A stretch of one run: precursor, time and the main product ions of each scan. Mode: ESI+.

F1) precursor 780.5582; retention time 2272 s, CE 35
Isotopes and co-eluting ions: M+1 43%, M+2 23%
strong (>30%): 713.596 650.445 597.313 553.892 520.436 518.380 502.446 501.783 500.359 465.462
medium (5-30%): 749.340 735.802 717.946 697.633 674.503 670.201 630.546 556.359 519.480 469.436 406.121 389.109

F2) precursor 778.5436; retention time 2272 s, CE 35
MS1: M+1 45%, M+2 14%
strong (>30%): 553.679 518.152 500.384
medium (5-30%): 750.262 746.294 727.405 650.435 649.618 595.219 562.321 504.442 424.278
weak (<5%): 678.283 518.787

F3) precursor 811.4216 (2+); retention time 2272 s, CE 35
strong (>30%): 737.493 736.783 680.278
medium (5-30%): 1222.535 1165.490 1164.437 1066.472 995.451 802.142 793.657 789.070 788.381 722.772 681.048 667.054 666.317
weak (<5%): 1221.599 1166.546 1065.457 728.683 727.881 723.550

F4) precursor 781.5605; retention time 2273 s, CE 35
strong (>30%): 735.708 639.128 520.302 518.712 502.657 501.440 500.207
medium (5-30%): 779.441 737.283 736.467 721.581 683.593 664.318 619.190 616.927 598.948 597.668 521.419 519.604 503.442 475.016 338.290

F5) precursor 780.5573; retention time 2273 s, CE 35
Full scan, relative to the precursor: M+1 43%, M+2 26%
strong (>30%): 762.393 761.417 697.069 520.210 518.414 502.366 500.526
medium (5-30%): 726.702 723.114 722.488 721.405 681.401 662.278 644.008 614.999 598.144 547.926 501.530 469.732 446.264 428.911 292.996

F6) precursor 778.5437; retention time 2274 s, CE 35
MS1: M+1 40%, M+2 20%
strong (>30%): 705.940 553.895 518.441 500.364
medium (5-30%): 760.557 759.633 713.250 607.096 595.453 584.286 575.422 455.462 440.952 271.223 225.169

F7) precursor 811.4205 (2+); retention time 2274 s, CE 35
strong (>30%): 737.395 736.788 680.237
medium (5-30%): 1222.525 1166.510 1165.566 1164.618 1066.455 793.700 789.115 788.402 728.059 723.474 722.812 680.943 666.569
weak (<5%): 1223.554 1221.474 1065.436 995.465 801.911 665.848

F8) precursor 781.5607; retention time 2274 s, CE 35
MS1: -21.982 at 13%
strong (>30%): 749.343 640.701 519.834 518.321 503.241 502.430 501.368 500.189
medium (5-30%): 772.048 764.055 763.225 745.604 739.292 722.607 683.593 664.044 601.292 598.396 521.352 520.437 468.504 433.682

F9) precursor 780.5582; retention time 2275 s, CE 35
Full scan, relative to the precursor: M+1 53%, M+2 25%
strong (>30%): 518.189 502.436 500.392
medium (5-30%): 762.466 748.124 721.225 697.549 691.433 682.623 640.905 597.237 574.468 520.344 519.453 501.525
weak (<5%): 647.565 555.077

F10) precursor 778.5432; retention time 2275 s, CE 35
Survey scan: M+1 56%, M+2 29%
strong (>30%): 518.538 500.428
medium (5-30%): 759.903 746.457 728.862 637.089 560.459 553.896 502.564
weak (<5%): 760.992 659.827 444.455 441.321

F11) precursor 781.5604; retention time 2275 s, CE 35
strong (>30%): 745.380 737.447 698.402 597.927 548.814 521.216 520.377 519.098 502.359 501.311 500.476 485.333
medium (5-30%): 764.632 762.937 760.104 751.786 714.848 683.963 681.472 674.557 619.218 503.512

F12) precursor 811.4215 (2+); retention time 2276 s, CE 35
strong (>30%): 736.773 680.232
medium (5-30%): 1222.543 1165.470 1164.449 1066.437 794.039 788.459 737.478 727.991 722.812 680.969 666.547
weak (<5%): 1223.460 1166.478 1065.428 995.367 994.409 802.162 793.201 723.496 456.301

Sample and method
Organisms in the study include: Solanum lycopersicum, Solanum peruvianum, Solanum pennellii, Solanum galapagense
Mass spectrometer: LTQ-FT (Thermo Fisher Scientific)
Sample: tissue: fruit; organism: Solanum lycopersicum; cultivar: Furikoma
Study: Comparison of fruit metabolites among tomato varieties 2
